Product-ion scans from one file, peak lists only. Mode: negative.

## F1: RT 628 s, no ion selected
main peaks: 536.800, 537.000, 596.333, 596.732, 597.000, 597.200, 597.600, 598.200, 599.000, 645.000, 647.000, 705.000, 706.725, 707.200, 708.000
other peaks: 537.200, 537.600, 538.000, 538.400, 568.400, 594.600, 598.000, 598.700, 616.200, 646.600, 647.600, 660.000, 672.800, 676.600, 679.000, 701.200, 702.000, 706.400, 708.680, 709.000, 834.600

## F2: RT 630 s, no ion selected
main peaks: 436.400, 436.600, 502.200, 538.200, 539.400, 545.000, 585.000, 596.400, 598.000, 598.400, 598.600, 599.733, 605.600, 612.400, 634.400, 644.600, 646.000, 647.000, 650.200, 657.400, 705.800, 707.000, 707.200, 708.600, 709.000, 709.200, 711.000, 722.200, 722.800, 723.333, 747.200, 747.800, 749.600, 750.400, 751.400, 803.000

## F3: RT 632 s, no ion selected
main peaks: 779.200, 789.000, 807.000, 824.600, 832.200, 836.000, 861.600, 864.000, 881.600, 884.000, 885.314, 885.740, 886.000, 886.200, 886.733, 887.000, 887.200, 887.729, 888.000, 888.275, 889.800
other peaks: 600.800, 676.800, 729.200, 729.800, 730.000, 756.800, 770.800, 777.667, 778.800, 780.600, 781.200, 782.200, 862.200, 875.000, 883.720

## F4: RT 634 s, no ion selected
main peaks: 729.600, 765.000, 778.800, 779.000, 779.260, 805.000, 805.400, 805.800, 806.200, 807.000, 813.600, 858.000, 861.733, 862.200, 864.200, 883.743, 885.333, 885.689, 886.000, 886.262, 886.720, 887.000, 887.275, 887.800, 889.200, 889.733
other peaks: 572.000, 618.800, 706.000, 776.800, 779.800, 780.000, 780.800, 781.000, 794.800, 802.800

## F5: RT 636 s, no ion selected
main peaks: 483.000, 547.000, 565.200, 580.400, 596.600, 611.000, 672.000, 681.800, 705.600, 707.600, 712.800, 713.800, 722.600, 726.200, 744.200, 764.800, 789.000, 815.200, 859.000, 893.400

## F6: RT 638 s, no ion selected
main peaks: 714.800, 716.662, 717.000, 745.725, 766.800, 767.000, 776.800, 777.000, 790.333, 790.742, 791.000, 791.200, 791.700, 792.000, 792.264, 816.400, 816.713, 817.000, 817.200, 843.200
other peaks: 672.600, 689.000, 711.709, 712.400, 713.273, 716.325, 717.200, 718.000, 763.000, 777.309, 814.800, 815.000, 815.340, 817.686, 818.000, 819.000

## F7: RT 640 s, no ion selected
main peaks: 716.735, 717.000, 717.200, 769.000, 792.338, 792.719, 793.000, 793.261, 793.707, 794.000, 794.265, 794.722, 795.000, 795.200, 805.000, 816.728, 817.000, 817.260, 818.400, 818.735, 819.000, 819.264, 819.708, 820.000, 820.263, 821.000, 845.200
other peaks: 701.000, 748.000, 768.692, 791.000, 804.800, 805.264, 818.000, 844.734, 845.000

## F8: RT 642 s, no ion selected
main peaks: 546.800, 694.000, 702.800, 704.600, 714.000, 715.000, 719.200, 720.600, 739.600, 743.200, 743.800, 750.000, 750.800, 759.800, 766.800, 767.000, 768.200, 771.800, 773.267, 778.700, 793.000, 793.200, 794.720, 795.000, 795.200, 796.000, 817.400, 818.714, 819.000, 820.400, 820.800, 821.000, 821.311, 845.000, 848.200, 849.600

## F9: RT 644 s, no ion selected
main peaks: 586.600, 626.600, 668.400, 722.333, 722.693, 723.000, 723.309, 724.000, 725.000, 738.800, 749.000, 749.200, 750.400, 750.725, 751.000, 751.600, 752.200, 764.400, 765.200, 766.400, 766.711, 767.289, 767.686, 768.200, 775.800, 777.200, 779.200, 791.000, 793.200, 814.320, 841.400, 853.200, 867.000, 869.200, 886.200, 896.200

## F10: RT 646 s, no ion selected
main peaks: 443.200, 542.200, 600.400, 602.600, 626.200, 631.000, 698.600, 700.800, 701.000, 708.800, 724.800, 728.000, 749.000, 751.000, 752.667, 771.600, 774.000, 776.600, 780.000, 803.200, 803.800, 837.200, 887.600

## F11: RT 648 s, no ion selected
main peaks: 436.400, 443.200, 462.200, 462.600, 566.800, 573.000, 598.400, 599.000, 621.000, 624.600, 625.000, 700.800, 701.333, 701.600, 710.200, 726.800, 728.000, 750.200, 750.600, 772.800, 876.000, 879.800, 882.000

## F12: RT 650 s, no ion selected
main peaks: 477.400, 499.800, 500.200, 530.400, 537.800, 539.200, 571.400, 583.600, 597.800, 599.800, 605.000, 617.000, 646.000, 648.800, 687.800, 701.000, 708.600, 723.000, 729.200, 731.000, 750.600, 751.000, 751.600, 780.700, 781.000, 804.400, 804.733, 805.000, 805.267, 805.800, 807.800, 816.733, 819.800, 832.400, 832.800, 885.000

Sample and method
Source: Homo sapiens
Instrument: ABI Sciex 4000 QTrap
This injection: time: 32 days; material: subcutaneous tumor; treatment: vehicle (DMSO); method: direct infusion, QTrap 4000, MPIS; setting: in vivo xenograft in mice; strain: MM.1S; dose: 5 mg/kg three times per week
Project: MM.1S Myeloma tumor cells and tumors made by subcutaneously injecting 1M Luc+/GFP+ MM.1S cells treated with 50 μM BMS309403 and Vehicle (PBS with a matched concentration of 5% DMSO)
